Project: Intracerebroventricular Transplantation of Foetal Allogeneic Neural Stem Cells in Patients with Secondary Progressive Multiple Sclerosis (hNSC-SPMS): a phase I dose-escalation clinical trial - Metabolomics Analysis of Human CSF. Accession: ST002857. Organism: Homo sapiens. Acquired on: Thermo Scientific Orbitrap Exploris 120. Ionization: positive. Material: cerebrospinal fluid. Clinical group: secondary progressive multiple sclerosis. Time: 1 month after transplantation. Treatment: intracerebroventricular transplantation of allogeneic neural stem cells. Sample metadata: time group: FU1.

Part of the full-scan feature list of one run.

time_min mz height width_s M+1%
2.50 775.1567 2.8e6 4 57
2.50 732.2429 1.7e6 3 36
2.51 728.2295 1.9e6 2 59
2.52 144.9822 5.7e6 5 -
2.52 146.9803 2.9e6 5 5
2.52 74.0964 1.1e6 5 -
2.52 411.0939 1.3e6 5 23
2.54 90.9768 2.3e6 4 -
2.58 248.0589 8.2e5 2 -
2.58 485.1125 4.6e8 1 44
2.58 445.1202 5.0e7 2 37
2.58 463.1308 4.9e7 2 40
2.58 480.1576 2.3e7 2 37
2.58 371.1013 1.3e7 2 -
2.58 297.0825 1.0e7 2 4
2.58 223.0636 1.0e7 2 6
2.58 489.1054 7.8e6 1 19
2.58 167.0554 4.7e6 2 5
2.58 372.1002 2.6e6 2 8
2.58 373.0981 1.9e6 2 21
2.58 298.0817 1.9e6 2 10
2.58 190.0714 1.8e6 2 9
2.58 429.0890 1.7e6 2 27
2.58 224.0633 1.5e6 2 11
2.58 501.0866 1.4e6 2 35
2.58 299.0618 1.3e6 2 -
2.58 470.0897 1.1e6 1 26
2.58 281.0512 9.5e5 2 -
2.59 553.1003 8.6e6 1 32
2.59 507.0947 2.8e6 1 34
2.59 149.0449 2.8e6 2 6
2.59 467.1236 8.7e5 2 24
2.59 449.1134 8.2e5 2 30
2.60 637.1092 2.5e6 1 50
2.61 859.1847 1.2e6 3 50
2.61 144.9822 6.2e6 6 5
2.61 702.2141 1.2e6 5 58
2.61 74.0964 1.1e6 12 3
2.63 635.1299 8.5e6 1 57
2.63 630.1746 1.9e6 1 48
2.63 146.9803 3.0e6 6 -
2.64 857.1862 2.0e6 3 77
2.65 659.2879 3.2e6 1 37
2.65 654.3325 1.2e6 1 32
2.65 637.3058 9.1e5 1 37
2.66 633.1507 5.2e6 2 55
2.66 628.1952 1.7e6 2 51
2.66 595.1373 8.5e5 2 50
2.66 635.1301 1.4e7 2 56
2.66 630.1748 2.1e6 1 51
2.66 517.3714 9.6e5 2 29
2.67 473.3451 1.6e6 2 26
2.68 548.3010 1.1e6 1 30
2.68 553.2565 2.3e6 1 38
2.69 429.3188 2.2e6 2 21
2.69 763.0840 8.6e5 1 61
2.69 385.2925 1.3e6 2 21
2.70 114.0735 1.2e6 1 4
2.70 315.0931 1.1e6 2 3
2.70 299.0618 8.0e5 2 4
2.71 575.1267 1.7e6 1 40
2.72 425.1096 1.2e6 1 25
2.72 763.0840 8.1e5 1 59
2.73 385.2925 1.0e6 1 17
2.74 341.2663 1.4e6 2 18
2.75 427.3031 2.5e6 1 24
2.77 297.2401 7.9e5 1 15
2.79 545.0797 2.2e6 1 42
2.80 226.9514 2.5e7 2 3
2.80 463.1307 2.0e7 2 42
2.80 362.9264 5.7e6 2 5
2.80 158.9641 5.4e6 2 2
2.80 430.9138 4.9e6 2 6
2.80 294.9389 3.1e6 2 5
2.80 498.9014 2.3e6 2 7
2.80 445.1200 1.9e6 2 32
2.80 566.8889 1.3e6 2 8
2.80 531.3871 1.2e6 3 28
2.80 486.1467 9.3e5 1 29
2.80 216.9227 9.2e5 2 -
2.81 90.9768 8.9e6 2 1
2.81 487.3608 2.2e6 3 27
2.81 425.2148 1.5e6 21 22
2.83 443.3345 2.7e6 3 24
2.83 857.1862 2.2e6 2 78
2.84 331.2844 4.3e6 2 20
2.84 313.2738 3.0e6 2 22
2.84 773.0740 1.9e6 2 60
2.85 850.2517 1.3e6 2 81
2.86 399.3082 2.6e6 3 22
2.88 519.1392 5.6e7 2 42
2.88 563.1256 2.5e7 2 22
2.88 627.1195 6.5e6 2 46
2.88 149.0449 2.9e6 2 -
2.88 167.0555 2.5e6 2 -
2.88 297.0825 2.4e6 2 -
2.88 190.0714 2.4e6 2 8
2.88 575.1060 2.4e6 2 33
2.88 177.0398 1.1e6 2 -
2.88 224.0633 7.7e5 2 -
2.88 559.1314 8.3e8 2 51
2.88 554.1765 1.2e8 2 48
2.88 371.1013 6.5e7 2 24
2.88 537.1499 1.5e7 2 41
2.88 223.0636 5.2e6 2 9
2.88 581.1136 4.8e6 2 39
2.88 355.0699 3.8e6 2 21
2.88 582.2078 3.7e6 2 46
2.88 503.1078 2.0e6 2 32
2.88 355.2820 1.8e6 3 30
2.88 445.1202 1.6e6 4 -
2.88 544.1093 1.4e6 2 32
2.88 281.0522 8.7e5 2 -
2.88 299.0617 8.6e5 2 -
2.88 248.0590 8.5e5 3 -
2.88 375.0948 7.5e5 2 -
2.89 545.0794 1.1e6 2 47
2.89 74.0965 9.0e5 2 -
2.90 81.0448 4.4e6 2 -
2.90 113.0711 2.8e6 1 -
2.90 463.1308 1.4e6 2 27
2.90 855.2068 2.2e7 2 78
2.90 859.2051 3.2e6 2 -
2.91 815.2146 1.0e6 5 79
2.92 353.2663 2.6e6 2 19
2.93 331.2844 5.2e6 2 20
2.93 313.2738 2.7e6 2 21
2.94 709.1487 9.0e6 1 63
2.94 704.1933 2.7e6 2 61
2.95 554.1762 4.9e6 4 45
2.95 860.2032 1.2e6 4 36
2.95 850.2516 1.2e7 3 82
2.96 855.2067 2.4e7 4 80
2.97 485.1128 2.6e6 17 34
2.97 113.0711 8.4e5 1 -
2.98 144.9822 3.6e6 19 -
2.98 146.9804 1.8e6 19 -
2.98 74.0964 9.8e5 7 -
3.00 90.9768 2.5e6 7 -
3.00 709.1488 5.3e6 2 63
3.02 457.3502 8.9e5 4 27
3.03 413.3239 1.0e6 2 22
3.06 635.1298 6.3e6 1 55
3.06 630.1745 3.9e6 1 56
3.06 703.1174 3.3e6 2 56
3.06 595.1373 1.3e6 2 53
3.06 657.1118 8.7e5 2 50
3.07 649.1456 1.7e6 1 55
3.11 799.1625 8.3e5 3 58
3.12 499.1284 1.4e7 2 45
3.12 494.1731 6.6e6 1 41
3.12 445.1202 3.9e6 2 33
3.12 477.1465 1.4e6 1 29
3.14 455.3345 1.0e6 2 25
3.17 521.2036 8.6e5 2 35
3.20 498.9015 8.0e5 12 -
3.20 430.9138 1.5e6 12 7
3.23 619.0985 5.4e6 2 53
3.23 614.1432 1.2e6 2 50
3.26 359.3157 1.3e6 2 22
3.26 341.3051 7.9e5 2 21
3.27 635.1301 9.5e5 2 52
3.27 695.0966 2.9e6 1 61
3.27 690.1413 1.9e6 1 56
3.29 647.1661 7.2e6 2 57
3.29 642.2108 4.6e6 2 59
3.29 669.2416 8.6e5 2 64
3.31 619.0991 1.5e6 3 53
3.32 633.1503 4.9e8 2 58
3.32 628.1954 1.1e8 3 59
3.32 223.0637 1.5e7 2 7
3.32 593.1580 1.4e7 2 53
3.32 371.1013 1.4e7 2 21
3.32 445.1202 7.0e6 2 31
3.32 701.1381 4.7e6 3 54
3.32 655.1324 3.9e6 3 48
3.32 355.0700 3.1e6 2 21
3.32 656.2265 2.8e6 3 58
3.32 224.0632 2.7e6 2 6
3.32 649.1245 1.3e6 4 53
3.32 241.0742 1.2e6 3 -
3.32 577.1268 1.1e6 2 48
3.32 297.0824 9.9e5 2 -
3.32 389.1119 9.3e5 2 27
3.32 611.1687 4.1e6 2 47
3.32 248.0589 1.0e6 3 -
3.33 613.1658 1.4e6 3 -
3.36 144.9822 2.1e6 2 5
3.37 785.1465 4.0e6 1 66
3.37 780.1911 9.0e5 1 79
3.39 381.2976 9.8e5 2 22
3.39 359.3157 1.7e6 2 22
3.41 783.1674 7.8e6 1 72
3.41 778.2122 2.1e6 1 68
3.43 560.1320 1.0e6 22 -
3.45 707.1694 1.1e6 3 57
3.48 675.4236 1.2e6 3 42
3.49 670.4683 7.5e5 3 46
3.50 762.1808 9.7e5 3 72
3.51 912.1978 9.0e5 3 83
3.52 917.1531 9.9e5 3 83
3.52 852.2308 1.4e6 5 75
3.52 857.1861 3.7e6 5 79
3.57 785.1467 9.8e5 2 67
3.62 723.1646 1.6e6 2 61
3.62 158.9641 1.4e6 22 3
3.62 90.9768 2.7e6 19 -
3.62 362.9264 1.6e6 22 7
3.62 294.9389 7.8e5 13 -
3.64 721.1851 3.3e6 4 61
3.64 716.2298 1.2e6 4 60
3.65 709.1488 1.7e6 2 58
3.67 85.0762 9.0e5 1 -
3.70 780.1922 8.1e5 2 -
3.71 785.1474 3.1e6 2 64
3.73 573.1473 1.2e7 2 47
3.73 568.1919 4.9e6 2 42
3.73 113.0711 1.2e6 1 4
3.73 802.2479 1.2e6 4 -
3.73 124.0870 7.9e5 2 -
3.73 519.1391 2.0e6 15 -
3.74 520.1391 8.0e5 16 -
3.75 741.1959 7.5e6 4 66
3.75 81.0448 4.9e6 1 4
3.75 124.0870 2.3e6 1 -
3.75 113.0711 1.9e6 1 -
3.75 83.0605 1.6e6 2 -
3.76 709.1489 3.8e6 2 61
3.77 776.2330 5.6e7 5 73
3.77 917.1643 8.3e5 3 85
3.77 781.1879 2.2e8 4 72
3.77 803.1702 7.1e6 3 65
3.77 929.2258 4.6e6 4 82
3.77 785.1468 1.9e6 2 61
3.77 849.1758 1.3e6 2 66
3.77 355.0700 8.4e5 5 -
3.77 745.1911 8.0e5 5 -
3.78 804.2648 4.0e6 2 72
3.78 559.1317 3.6e6 3 40
3.78 425.2148 3.2e6 2 18
3.78 633.1507 3.1e6 3 52
3.78 485.1128 2.0e6 2 34
3.78 74.0964 1.2e6 3 -
3.78 628.1952 7.7e5 14 -
3.79 90.9768 1.5e7 2 -
3.79 430.9139 8.1e6 2 -
3.79 158.9641 6.1e6 2 2
3.79 634.8766 2.8e6 2 10
3.79 838.8391 1.3e6 2 17
3.79 540.8897 1.1e6 2 -
3.79 608.8773 1.1e6 2 13
3.79 472.9021 7.8e5 2 -
3.79 216.9227 7.5e5 1 -
3.79 226.9515 2.6e7 2 3
3.79 362.9265 6.7e6 2 5
3.79 498.9015 5.3e6 2 6
3.79 247.1666 5.2e6 1 11
3.79 566.8890 3.9e6 2 9
3.79 294.9390 3.1e6 2 6
3.79 702.8641 2.5e6 2 13
3.79 770.8512 1.8e6 2 15
3.79 924.2707 1.3e6 4 89
3.79 906.8263 9.1e5 1 -
3.79 144.9822 3.5e7 1 5
3.79 797.1622 1.8e7 1 70
3.79 102.1279 1.4e6 2 -
3.79 140.0683 1.1e6 1 -
3.79 123.9645 1.0e6 1 -
3.79 230.1401 7.5e5 1 -
3.80 223.9884 2.5e6 5 -
3.80 304.8944 1.6e6 1 -
3.80 94.0452 6.8e6 1 -
3.80 99.0128 3.9e6 4 15
3.80 111.5192 3.9e6 2 -
3.80 82.5371 2.6e6 2 -
3.80 80.0495 2.3e6 1 -
3.80 409.0641 1.7e6 2 42
3.80 73.5318 1.5e6 2 -
3.80 143.9589 9.8e5 1 -
3.80 151.0353 9.4e5 1 -
3.80 112.5183 9.4e5 4 -
3.80 185.9833 8.6e5 2 -
3.80 95.0440 8.0e5 1 -
3.81 111.0203 6.3e7 3 -
3.81 112.0181 2.7e7 3 1
3.81 99.5124 1.3e7 3 -
3.81 90.5070 8.5e6 2 -
3.81 131.5336 7.0e6 3 -
3.81 111.5220 5.9e6 3 -
3.81 139.9880 5.3e6 2 -
3.81 207.0175 4.9e6 2 9
3.81 100.5101 4.7e6 3 -
3.81 186.9810 4.2e6 2 5
3.81 407.0663 3.8e6 2 -
3.81 113.0169 3.5e6 3 -
3.81 89.0084 3.4e6 1 -
3.81 407.5665 3.3e6 2 -
3.81 408.0655 3.1e6 2 54
3.81 132.5313 3.0e6 2 -
3.81 181.9883 2.7e6 2 -
3.81 91.5047 2.4e6 2 -
3.81 156.9905 1.4e6 1 -
3.81 115.9642 1.3e6 1 -
3.81 184.0015 1.3e6 2 -
3.81 140.9617 1.2e6 2 -
3.81 140.9958 1.1e6 2 -
3.81 100.0114 1.0e6 2 -
3.81 124.0870 8.3e5 1 -
3.81 813.1261 7.7e5 2 74
3.81 289.8893 7.4e5 1 -
3.81 102.0340 7.2e6 3 -
3.81 109.5218 6.8e6 2 -
3.81 98.0138 4.0e6 2 -
3.81 77.9987 3.0e6 1 -
3.81 81.5206 2.3e6 2 -
3.81 112.5197 2.1e6 2 -
3.81 167.0128 1.2e6 2 -
3.81 122.5473 1.1e6 2 -
3.81 153.9934 1.1e6 2 -
3.81 125.9864 1.0e6 2 -
3.81 112.9669 9.3e5 2 -
3.81 434.3059 8.1e5 2 54
3.82 182.9851 5.8e7 4 5
3.82 141.9586 2.4e7 4 3
3.82 159.9692 6.1e6 4 3
3.82 110.5206 5.0e6 5 -
3.82 163.9905 4.8e6 4 4
3.82 328.9155 4.2e6 4 8
3.82 90.5260 2.6e6 3 -
3.82 138.9954 2.1e6 3 -
3.82 139.9633 1.6e6 4 -
3.82 305.8995 1.3e6 2 -
3.82 99.0111 1.1e6 5 -
3.82 110.0202 2.3e8 4 -
3.82 154.9902 4.8e7 4 5
3.82 110.5218 2.1e7 4 -
3.82 205.0171 7.9e6 4 9
3.82 97.5146 7.3e6 5 -
3.82 88.5092 6.4e6 5 -
3.82 118.5278 6.0e6 5 -
3.82 287.8889 5.8e6 4 -
3.82 110.5189 3.7e6 4 -
3.82 114.0172 3.5e6 3 -
3.82 180.9898 3.4e6 4 7
3.82 119.0138 2.7e6 4 -
3.82 130.5217 2.5e6 4 -
3.82 93.5040 2.4e6 3 -
3.82 190.9794 2.3e6 3 -
3.82 115.0157 2.2e6 2 -
3.82 102.5094 1.9e6 2 -
3.82 90.0072 1.7e6 5 -
3.82 116.0151 1.4e6 3 -
3.82 103.5078 1.4e6 2 -
3.82 94.5024 1.3e6 3 -
3.82 192.9763 1.3e6 2 14
3.82 87.0041 1.0e6 5 -
3.82 95.5018 8.9e5 2 -
3.82 173.9817 8.4e5 2 -
3.83 98.5122 1.2e8 5 -
3.83 89.5069 1.1e8 5 -
3.83 109.0226 1.6e7 4 -
3.83 99.0139 7.6e6 5 -
3.83 90.0085 7.5e6 4 -
3.83 130.5334 6.5e6 4 -
3.83 68.9935 3.7e6 2 -
3.83 183.9856 1.5e6 3 -
3.83 171.9848 1.4e6 2 -
3.83 149.9528 1.1e6 2 -
3.83 104.5072 8.1e5 3 -
3.83 137.9875 7.9e5 4 -
3.83 152.9949 2.7e6 4 -
3.83 126.9721 1.5e6 5 -
3.83 155.9907 1.1e6 4 -
3.83 113.9638 2.7e7 5 2
3.83 77.9988 3.7e6 4 -
3.83 131.9743 3.4e6 6 -
3.83 195.9934 2.0e6 5 -
3.83 111.9685 1.4e6 5 -
3.83 109.5243 1.2e6 4 -
3.83 90.0054 1.1e6 5 -
3.83 114.9643 7.4e5 5 -
3.84 167.9985 2.9e6 4 -
3.84 116.5243 2.4e6 4 -
3.84 112.5278 1.8e6 5 -
3.84 68.9935 3.8e6 2 -
3.85 99.5124 6.0e6 4 -
3.85 102.5093 1.2e6 4 -
3.85 147.0309 8.4e5 8 -
3.87 156.9906 7.8e5 2 -
3.88 91.5047 8.7e5 5 -
3.88 68.9935 1.9e6 3 -
3.90 172.9563 1.8e6 2 -
3.94 99.5124 2.6e6 2 -
4.00 99.5126 1.8e6 2 -
